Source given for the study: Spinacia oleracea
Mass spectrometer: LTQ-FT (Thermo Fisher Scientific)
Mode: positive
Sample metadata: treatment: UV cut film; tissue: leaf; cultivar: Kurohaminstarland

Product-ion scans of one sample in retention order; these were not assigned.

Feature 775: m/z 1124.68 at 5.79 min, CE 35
863.41 = 2, 864.45 = 3, 899.51 = 2, 949.56 = 2, 994.48 = 3, 995.44 = 9, 1037.65 = 2, 1038.59 = 6, 1065.51 = 27, 1066.50 = 100, 1067.54 = 7, 1096.58 = 3, 1105.57 = 6, 1106.55 = 26, 1107.61 = 2

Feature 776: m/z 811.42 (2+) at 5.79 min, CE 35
308.10 = 3, 666.09 = 24, 666.92 = 4, 680.07 = 67, 680.94 = 10, 722.60 = 18, 723.49 = 4, 727.65 = 4, 736.56 = 100, 737.43 = 14, 788.04 = 11, 788.93 = 4, 793.12 = 9, 793.97 = 4, 994.32 = 4, 1065.36 = 10, 1066.35 = 6, 1164.47 = 19, 1165.45 = 13, 1166.40 = 4, 1221.47 = 9, 1222.45 = 7

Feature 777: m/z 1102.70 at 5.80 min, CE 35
339.19 = 13, 485.29 = 14, 486.29 = 19, 487.19 = 5, 505.30 = 5, 514.22 = 4, 607.20 = 10, 608.39 = 15, 633.23 = 5, 647.22 = 21, 648.15 = 33, 665.27 = 72, 666.21 = 100, 746.32 = 4, 835.31 = 6, 875.35 = 4, 892.33 = 11, 893.31 = 6, 971.14 = 4, 989.34 = 11, 1044.41 = 31, 1084.57 = 52

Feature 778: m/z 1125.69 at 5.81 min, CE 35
865.48 = 3, 900.49 = 2, 995.57 = 4, 996.45 = 6, 1038.68 = 2, 1039.59 = 7, 1063.72 = 2, 1065.73 = 3, 1066.68 = 33, 1067.55 = 100, 1068.54 = 8, 1097.67 = 3, 1106.71 = 7, 1107.63 = 28, 1108.63 = 2

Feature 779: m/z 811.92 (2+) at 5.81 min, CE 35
657.64 = 6, 666.45 = 46, 667.42 = 6, 680.15 = 65, 680.94 = 59, 722.64 = 13, 723.50 = 22, 728.46 = 8, 736.67 = 100, 737.42 = 94, 788.51 = 24, 793.27 = 6, 794.07 = 12, 1065.37 = 7, 1066.37 = 13, 1067.39 = 8, 1164.70 = 16, 1165.57 = 26, 1166.55 = 18, 1221.44 = 6, 1222.46 = 20, 1223.49 = 10

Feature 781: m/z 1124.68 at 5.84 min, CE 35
863.56 = 2, 864.46 = 4, 994.59 = 2, 995.53 = 7, 1038.53 = 6, 1065.51 = 17, 1066.51 = 100, 1067.54 = 7, 1096.51 = 4, 1105.68 = 5, 1106.58 = 25, 1107.60 = 2

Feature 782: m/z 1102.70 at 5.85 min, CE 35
339.14 = 4, 485.18 = 13, 486.17 = 23, 487.16 = 6, 504.12 = 6, 514.62 = 4, 607.28 = 8, 608.24 = 9, 633.25 = 8, 647.21 = 21, 648.33 = 18, 665.22 = 69, 666.37 = 100, 834.15 = 4, 835.30 = 8, 891.19 = 5, 892.46 = 6, 893.27 = 9, 971.47 = 7, 989.30 = 5, 1044.43 = 34, 1084.49 = 30

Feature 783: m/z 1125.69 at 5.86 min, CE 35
865.41 = 3, 950.54 = 3, 995.53 = 3, 996.57 = 9, 1039.62 = 5, 1063.83 = 2, 1066.79 = 24, 1067.56 = 100, 1068.64 = 7, 1097.51 = 4, 1107.53 = 30, 1108.55 = 3

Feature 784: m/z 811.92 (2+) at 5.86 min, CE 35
308.21 = 5, 666.43 = 30, 680.16 = 73, 680.93 = 46, 723.06 = 27, 727.75 = 5, 728.51 = 13, 736.70 = 100, 737.55 = 86, 788.49 = 23, 793.25 = 7, 794.02 = 10, 995.39 = 7, 1065.39 = 6, 1066.45 = 15, 1067.52 = 6, 1164.46 = 13, 1165.50 = 25, 1166.43 = 15, 1221.46 = 6, 1222.48 = 16, 1223.49 = 9

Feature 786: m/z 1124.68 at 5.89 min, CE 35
863.42 = 3, 864.41 = 4, 994.59 = 6, 995.56 = 7, 1037.61 = 5, 1038.57 = 5, 1065.48 = 63, 1066.54 = 100, 1067.53 = 7, 1095.52 = 2, 1096.52 = 5, 1105.61 = 16, 1106.56 = 27

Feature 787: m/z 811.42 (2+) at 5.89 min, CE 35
308.21 = 4, 666.06 = 25, 666.94 = 6, 680.05 = 68, 680.92 = 16, 722.33 = 10, 722.97 = 13, 727.76 = 7, 736.57 = 100, 737.50 = 20, 788.01 = 17, 788.86 = 4, 793.18 = 8, 794.00 = 4, 994.38 = 5, 1065.39 = 9, 1066.42 = 6, 1164.48 = 21, 1165.48 = 15, 1166.41 = 4, 1221.42 = 10, 1222.50 = 10

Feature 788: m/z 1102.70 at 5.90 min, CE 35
339.07 = 7, 340.27 = 4, 485.25 = 14, 486.29 = 21, 487.24 = 4, 505.09 = 7, 536.14 = 5, 607.19 = 5, 608.30 = 8, 617.35 = 4, 633.51 = 5, 647.31 = 18, 648.33 = 27, 665.23 = 65, 666.28 = 100, 835.34 = 4, 892.29 = 7, 893.32 = 12, 971.34 = 4, 1044.37 = 42, 1074.17 = 5, 1084.47 = 25

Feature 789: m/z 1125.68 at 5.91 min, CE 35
864.40 = 2, 865.37 = 3, 995.52 = 3, 996.52 = 7, 1038.67 = 2, 1039.47 = 6, 1066.62 = 21, 1067.56 = 100, 1068.53 = 7, 1097.59 = 3, 1107.01 = 5, 1107.64 = 27, 1108.68 = 2

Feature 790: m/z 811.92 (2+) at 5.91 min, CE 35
666.18 = 12, 666.92 = 13, 680.22 = 48, 680.96 = 35, 723.10 = 19, 727.64 = 4, 728.67 = 8, 736.99 = 100, 737.92 = 11, 788.27 = 7, 788.96 = 14, 793.50 = 7, 794.43 = 5, 995.46 = 5, 1065.33 = 5, 1066.43 = 10, 1164.53 = 8, 1165.45 = 17, 1166.48 = 12, 1221.49 = 5, 1222.53 = 9, 1223.45 = 8

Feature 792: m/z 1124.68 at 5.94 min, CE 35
863.46 = 2, 864.38 = 3, 899.51 = 2, 949.61 = 2, 994.56 = 3, 995.51 = 8, 1038.52 = 6, 1062.64 = 2, 1065.68 = 32, 1066.58 = 100, 1067.59 = 9, 1096.56 = 3, 1105.73 = 7, 1106.55 = 25, 1107.52 = 3

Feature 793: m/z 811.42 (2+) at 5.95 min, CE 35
308.25 = 5, 666.02 = 30, 666.87 = 6, 680.05 = 90, 680.98 = 16, 722.57 = 26, 723.42 = 5, 727.64 = 10, 736.26 = 69, 736.97 = 100, 788.08 = 25, 788.97 = 5, 793.15 = 7, 794.00 = 7, 994.39 = 7, 995.33 = 5, 1065.41 = 12, 1066.41 = 9, 1164.45 = 27, 1165.49 = 23, 1221.41 = 13, 1222.43 = 10

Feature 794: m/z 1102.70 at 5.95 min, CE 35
339.18 = 7, 340.14 = 4, 485.18 = 5, 486.16 = 16, 487.05 = 4, 504.30 = 5, 536.39 = 4, 598.19 = 3, 607.22 = 5, 647.19 = 15, 648.32 = 13, 665.14 = 49, 666.28 = 100, 746.32 = 4, 835.45 = 4, 874.21 = 4, 892.21 = 10, 893.41 = 6, 989.48 = 7, 1043.82 = 3, 1044.53 = 12, 1084.60 = 21

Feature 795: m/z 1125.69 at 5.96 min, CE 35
865.44 = 3, 995.48 = 3, 996.55 = 9, 1039.57 = 7, 1066.64 = 20, 1067.56 = 100, 1068.50 = 8, 1097.60 = 4, 1106.94 = 4, 1107.55 = 27

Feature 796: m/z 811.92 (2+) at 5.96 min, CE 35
666.13 = 15, 666.90 = 11, 680.21 = 46, 681.00 = 33, 722.71 = 10, 723.49 = 13, 728.46 = 5, 736.18 = 9, 737.06 = 100, 737.97 = 13, 788.68 = 20, 793.71 = 6, 995.49 = 5, 1065.30 = 4, 1066.38 = 8, 1067.55 = 5, 1164.40 = 7, 1165.44 = 19, 1166.37 = 14, 1167.33 = 4, 1222.54 = 7, 1223.52 = 7

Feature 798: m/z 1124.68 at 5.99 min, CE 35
864.40 = 3, 949.54 = 3, 994.53 = 3, 995.50 = 9, 1038.54 = 7, 1065.68 = 32, 1066.58 = 100, 1067.55 = 6, 1096.57 = 4, 1105.73 = 6, 1106.59 = 27

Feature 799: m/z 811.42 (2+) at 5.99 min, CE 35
666.04 = 21, 666.88 = 5, 679.83 = 39, 680.45 = 38, 681.48 = 3, 722.63 = 17, 723.43 = 4, 727.62 = 5, 736.56 = 100, 737.43 = 14, 787.68 = 8, 788.49 = 11, 793.07 = 7, 794.03 = 4, 994.28 = 5, 1065.39 = 10, 1066.38 = 6, 1164.45 = 19, 1165.44 = 14, 1166.38 = 5, 1221.46 = 10, 1222.45 = 7

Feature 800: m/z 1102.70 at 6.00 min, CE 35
339.37 = 6, 391.08 = 5, 485.21 = 12, 486.16 = 18, 487.12 = 10, 504.47 = 8, 607.24 = 9, 608.32 = 8, 647.31 = 17, 648.18 = 31, 665.27 = 83, 666.26 = 100, 745.43 = 5, 746.16 = 7, 834.35 = 6, 875.06 = 7, 892.52 = 10, 893.25 = 7, 971.26 = 7, 989.61 = 7, 1044.25 = 42, 1084.55 = 40

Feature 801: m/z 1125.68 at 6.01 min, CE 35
864.65 = 3, 865.54 = 3, 995.57 = 4, 996.51 = 7, 1038.63 = 3, 1039.59 = 6, 1063.61 = 3, 1066.59 = 35, 1067.55 = 100, 1068.53 = 10, 1097.66 = 4, 1106.71 = 5, 1107.54 = 27, 1108.71 = 3

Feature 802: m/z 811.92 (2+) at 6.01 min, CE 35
665.88 = 9, 666.60 = 29, 680.16 = 62, 680.92 = 61, 722.81 = 18, 723.45 = 7, 728.62 = 7, 736.68 = 76, 737.43 = 100, 788.78 = 33, 793.58 = 11, 794.52 = 6, 995.45 = 6, 1065.26 = 6, 1066.38 = 10, 1067.42 = 5, 1164.42 = 9, 1165.44 = 29, 1166.49 = 19, 1221.41 = 6, 1222.44 = 14, 1223.46 = 11

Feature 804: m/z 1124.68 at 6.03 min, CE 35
864.43 = 4, 949.48 = 2, 994.65 = 3, 995.55 = 7, 1038.57 = 6, 1065.66 = 21, 1066.53 = 100, 1067.59 = 10, 1096.53 = 3, 1105.97 = 7, 1106.61 = 25, 1107.62 = 3

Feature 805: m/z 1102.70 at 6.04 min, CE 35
339.12 = 6, 390.81 = 5, 392.22 = 4, 485.22 = 11, 486.24 = 21, 487.19 = 7, 504.16 = 5, 536.12 = 5, 537.18 = 4, 607.48 = 11, 608.34 = 8, 647.15 = 19, 648.27 = 28, 665.23 = 94, 666.23 = 100, 746.29 = 5, 874.39 = 4, 892.24 = 14, 893.25 = 9, 971.64 = 7, 1044.27 = 40, 1084.63 = 32

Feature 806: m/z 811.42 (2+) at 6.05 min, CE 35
666.06 = 23, 666.94 = 5, 680.05 = 76, 681.01 = 12, 722.66 = 20, 727.73 = 6, 728.55 = 4, 736.59 = 100, 737.51 = 17, 787.73 = 9, 788.44 = 12, 792.82 = 5, 793.61 = 5, 994.43 = 5, 995.47 = 4, 1065.39 = 9, 1066.40 = 6, 1164.44 = 19, 1165.44 = 15, 1166.43 = 5, 1221.49 = 10, 1222.53 = 9

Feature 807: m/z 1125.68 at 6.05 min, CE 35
865.50 = 3, 900.57 = 2, 996.52 = 8, 1039.57 = 6, 1066.66 = 17, 1067.52 = 100, 1068.60 = 8, 1097.63 = 4, 1107.51 = 30, 1108.61 = 3

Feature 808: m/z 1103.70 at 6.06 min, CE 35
391.22 = 6, 392.24 = 5, 485.25 = 8, 486.19 = 34, 487.30 = 19, 505.05 = 6, 514.23 = 6, 609.12 = 11, 620.28 = 6, 638.21 = 8, 647.25 = 11, 648.42 = 33, 649.27 = 25, 665.30 = 54, 666.29 = 100, 667.24 = 40, 779.00 = 5, 835.24 = 7, 861.24 = 10, 894.26 = 10, 1045.37 = 42, 1085.59 = 51

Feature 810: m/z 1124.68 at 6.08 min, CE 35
863.43 = 2, 864.44 = 3, 949.43 = 2, 994.62 = 5, 995.52 = 7, 1037.57 = 4, 1038.57 = 6, 1065.55 = 60, 1066.56 = 100, 1067.58 = 7, 1096.51 = 3, 1105.54 = 14, 1106.55 = 25

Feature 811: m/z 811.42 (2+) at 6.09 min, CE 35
308.18 = 3, 665.75 = 11, 666.46 = 16, 679.73 = 36, 680.48 = 47, 722.61 = 19, 723.45 = 4, 727.57 = 6, 736.51 = 100, 737.38 = 19, 787.79 = 11, 788.60 = 11, 793.10 = 7, 794.05 = 4, 994.38 = 5, 1065.37 = 10, 1066.37 = 7, 1164.47 = 20, 1165.47 = 17, 1166.40 = 4, 1221.43 = 10, 1222.43 = 8

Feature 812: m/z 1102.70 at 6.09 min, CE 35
339.18 = 7, 485.39 = 23, 486.22 = 28, 487.17 = 6, 504.36 = 9, 607.28 = 15, 608.25 = 20, 632.30 = 4, 647.23 = 15, 648.31 = 32, 665.22 = 94, 666.32 = 100, 834.47 = 5, 860.23 = 4, 892.31 = 5, 893.28 = 13, 971.59 = 11, 988.98 = 4, 989.65 = 7, 1044.41 = 37, 1074.51 = 5, 1084.54 = 52

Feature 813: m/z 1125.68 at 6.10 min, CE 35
864.36 = 2, 865.51 = 2, 996.50 = 10, 1039.54 = 5, 1066.76 = 26, 1067.56 = 100, 1068.56 = 8, 1097.56 = 3, 1107.56 = 32

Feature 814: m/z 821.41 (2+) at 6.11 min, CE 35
396.23 = 36, 583.19 = 22, 648.33 = 29, 659.48 = 23, 668.53 = 60, 682.45 = 72, 690.91 = 44, 724.89 = 25, 733.43 = 26, 734.04 = 23, 738.74 = 30, 791.45 = 25, 798.95 = 65, 804.13 = 40, 1070.35 = 24, 1133.55 = 49, 1134.53 = 43, 1169.42 = 69, 1226.54 = 100, 1227.56 = 34, 1246.31 = 55, 1247.61 = 38

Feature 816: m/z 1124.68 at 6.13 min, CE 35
863.41 = 3, 864.42 = 3, 899.53 = 2, 949.58 = 3, 994.50 = 8, 995.49 = 8, 1037.55 = 3, 1038.52 = 6, 1065.51 = 72, 1066.53 = 100, 1067.64 = 8, 1095.60 = 2, 1096.65 = 3, 1105.60 = 17, 1106.57 = 24, 1107.67 = 2

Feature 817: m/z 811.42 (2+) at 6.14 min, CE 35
666.14 = 22, 667.02 = 4, 680.13 = 60, 680.94 = 10, 722.74 = 17, 727.63 = 3, 736.09 = 7, 736.84 = 100, 788.21 = 13, 788.94 = 6, 792.90 = 3, 793.75 = 6, 994.42 = 3, 995.43 = 3, 1065.40 = 7, 1066.34 = 7, 1164.62 = 15, 1165.49 = 13, 1166.39 = 6, 1221.41 = 6, 1222.38 = 8, 1223.57 = 4

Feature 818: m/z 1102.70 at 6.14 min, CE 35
339.14 = 9, 340.20 = 7, 485.31 = 24, 486.31 = 19, 487.27 = 6, 504.26 = 6, 607.08 = 9, 608.20 = 17, 632.37 = 5, 633.28 = 7, 647.25 = 32, 648.30 = 32, 665.27 = 100, 666.33 = 96, 835.20 = 10, 860.15 = 4, 892.35 = 8, 893.23 = 10, 971.44 = 8, 1044.20 = 29, 1083.42 = 5, 1084.54 = 41

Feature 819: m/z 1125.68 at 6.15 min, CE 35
865.51 = 3, 995.61 = 2, 996.62 = 9, 1039.46 = 8, 1063.72 = 2, 1065.80 = 2, 1066.79 = 25, 1067.56 = 100, 1068.61 = 9, 1097.61 = 4, 1107.51 = 33, 1108.63 = 3

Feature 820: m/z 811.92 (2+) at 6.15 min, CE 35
666.16 = 26, 666.93 = 16, 680.19 = 65, 680.94 = 48, 722.71 = 15, 723.49 = 16, 727.97 = 8, 736.73 = 100, 737.47 = 66, 788.51 = 24, 789.31 = 9, 794.03 = 11, 995.41 = 6, 1065.46 = 6, 1066.48 = 16, 1067.50 = 9, 1164.41 = 12, 1165.45 = 26, 1166.48 = 17, 1221.48 = 7, 1222.38 = 12, 1223.38 = 11

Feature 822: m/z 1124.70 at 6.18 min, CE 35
723.59 = 5, 768.33 = 11, 786.37 = 7, 864.51 = 6, 882.52 = 17, 995.45 = 5, 1010.48 = 24, 1037.62 = 16, 1043.48 = 12, 1064.91 = 4, 1066.32 = 100, 1066.93 = 96, 1096.81 = 10, 1105.78 = 4, 1106.79 = 26

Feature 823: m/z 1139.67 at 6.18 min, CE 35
879.46 = 4, 1010.41 = 5, 1053.44 = 3, 1081.49 = 100, 1082.54 = 16, 1111.53 = 3, 1121.58 = 37, 1122.65 = 7

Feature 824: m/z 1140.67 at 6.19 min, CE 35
915.48 = 3, 1011.57 = 5, 1054.50 = 3, 1055.37 = 2, 1082.43 = 100, 1083.49 = 19, 1112.70 = 3, 1122.55 = 31, 1123.69 = 5

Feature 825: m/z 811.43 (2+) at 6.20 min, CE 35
666.09 = 30, 680.12 = 86, 681.04 = 20, 722.65 = 24, 723.50 = 5, 727.43 = 6, 728.07 = 7, 736.23 = 59, 736.95 = 100, 737.82 = 8, 787.74 = 7, 788.44 = 22, 793.20 = 7, 793.85 = 6, 994.35 = 5, 1065.34 = 9, 1066.46 = 10, 1164.35 = 22, 1165.43 = 27, 1166.58 = 6, 1221.46 = 12, 1222.44 = 13

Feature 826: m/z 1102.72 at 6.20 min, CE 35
339.22 = 11, 357.33 = 8, 455.80 = 5, 486.43 = 30, 505.09 = 19, 607.11 = 8, 608.44 = 15, 637.96 = 5, 647.39 = 8, 648.30 = 55, 665.17 = 77, 666.36 = 100, 777.62 = 5, 817.19 = 7, 833.54 = 5, 835.27 = 6, 874.11 = 8, 875.31 = 6, 892.36 = 15, 989.63 = 6, 1044.22 = 48, 1084.54 = 54

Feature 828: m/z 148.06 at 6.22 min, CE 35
102.15 = 22, 130.06 = 100

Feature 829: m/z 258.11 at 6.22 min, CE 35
104.16 = 100

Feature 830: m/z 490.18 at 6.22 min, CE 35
148.05 = 100, 308.81 = 2, 342.82 = 2, 386.41 = 4, 387.16 = 5, 471.27 = 7

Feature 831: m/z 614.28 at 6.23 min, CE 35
190.14 = 21, 235.18 = 18, 241.06 = 29, 277.30 = 15, 353.55 = 29, 377.98 = 25, 402.22 = 34, 415.30 = 56, 435.19 = 51, 448.19 = 61, 466.72 = 100, 475.34 = 26, 503.48 = 25, 517.30 = 26, 521.27 = 22, 595.64 = 97, 596.56 = 76

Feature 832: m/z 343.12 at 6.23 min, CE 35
104.16 = 3, 162.92 = 3, 164.02 = 2, 165.39 = 5, 181.11 = 12, 197.17 = 3, 214.10 = 3, 242.31 = 4, 268.60 = 3, 273.97 = 3, 280.99 = 4, 286.90 = 4, 289.00 = 8, 307.04 = 2, 311.22 = 4, 315.09 = 13, 324.93 = 100, 328.04 = 3, 329.09 = 3

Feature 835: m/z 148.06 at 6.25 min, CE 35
102.13 = 22, 130.05 = 100

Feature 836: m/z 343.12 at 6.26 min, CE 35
181.06 = 6, 188.95 = 3, 199.25 = 4, 222.18 = 6, 245.17 = 4, 252.38 = 2, 267.45 = 6, 270.76 = 4, 286.97 = 2, 289.43 = 5, 296.12 = 3, 297.83 = 3, 306.86 = 4, 315.12 = 27, 324.45 = 32, 325.05 = 100, 326.02 = 20, 327.87 = 9, 329.00 = 3

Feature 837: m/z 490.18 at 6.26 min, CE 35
148.15 = 100, 386.97 = 2, 423.21 = 4, 471.38 = 6

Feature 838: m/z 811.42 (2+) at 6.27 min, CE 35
308.16 = 4, 666.02 = 24, 666.90 = 7, 679.71 = 28, 680.45 = 52, 722.70 = 16, 723.46 = 5, 727.59 = 5, 736.59 = 100, 737.38 = 29, 788.14 = 17, 788.91 = 4, 792.68 = 3, 793.63 = 10, 1065.40 = 9, 1066.41 = 7, 1164.35 = 19, 1165.36 = 14, 1166.48 = 4, 1221.50 = 9, 1222.49 = 10, 1223.40 = 3

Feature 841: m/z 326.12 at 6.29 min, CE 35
127.15 = 4, 128.22 = 3, 145.03 = 5, 146.11 = 3, 163.01 = 7, 164.11 = 8, 200.05 = 2, 213.34 = 2, 223.85 = 5, 248.16 = 2, 253.27 = 3, 253.91 = 12, 259.48 = 8, 260.20 = 7, 268.22 = 23, 269.15 = 78, 270.22 = 7, 271.95 = 28, 282.08 = 33, 288.69 = 10, 289.87 = 100, 307.89 = 6

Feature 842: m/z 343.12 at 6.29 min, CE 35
154.23 = 3, 163.24 = 10, 166.94 = 3, 181.14 = 2, 218.29 = 2, 240.30 = 3, 242.03 = 3, 253.29 = 4, 269.96 = 7, 271.30 = 5, 271.96 = 4, 274.28 = 2, 288.79 = 4, 289.68 = 18, 306.87 = 3, 314.49 = 6, 315.17 = 27, 324.90 = 100, 326.10 = 85, 327.27 = 2, 327.91 = 3, 333.73 = 4

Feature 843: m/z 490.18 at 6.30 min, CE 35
148.08 = 100, 325.15 = 2, 472.14 = 2

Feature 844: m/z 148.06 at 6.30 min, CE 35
102.21 = 20, 130.06 = 100

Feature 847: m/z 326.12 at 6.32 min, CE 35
97.17 = 3, 127.21 = 7, 128.18 = 3, 145.13 = 7, 146.13 = 4, 162.90 = 16, 163.94 = 9, 217.90 = 6, 223.63 = 4, 224.25 = 4, 248.11 = 3, 253.99 = 13, 259.01 = 10, 259.97 = 14, 268.17 = 26, 269.16 = 98, 270.28 = 14, 272.03 = 40, 282.09 = 35, 289.17 = 37, 289.99 = 100, 307.99 = 7

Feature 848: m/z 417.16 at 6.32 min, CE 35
163.13 = 20, 237.24 = 2, 253.63 = 3, 255.00 = 100, 268.43 = 5, 323.60 = 4, 324.90 = 18

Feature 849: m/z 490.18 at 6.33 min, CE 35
148.15 = 100, 310.09 = 4

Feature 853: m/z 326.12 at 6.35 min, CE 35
163.11 = 2, 213.18 = 2, 236.05 = 3, 268.14 = 18, 269.20 = 100, 270.20 = 10, 270.99 = 4, 272.13 = 3, 282.05 = 15, 288.99 = 8, 289.97 = 10, 307.07 = 2, 308.28 = 3

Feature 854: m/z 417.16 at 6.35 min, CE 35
127.10 = 6, 144.55 = 4, 145.32 = 4, 163.15 = 25, 219.20 = 2, 255.02 = 100, 289.31 = 3, 324.38 = 8, 325.06 = 7

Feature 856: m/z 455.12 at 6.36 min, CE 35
192.06 = 4, 213.49 = 7, 215.12 = 4, 273.50 = 5, 286.94 = 10, 293.17 = 100, 303.12 = 3, 304.89 = 5, 325.16 = 11, 327.00 = 3, 340.36 = 6, 381.26 = 6, 391.20 = 7, 436.25 = 4
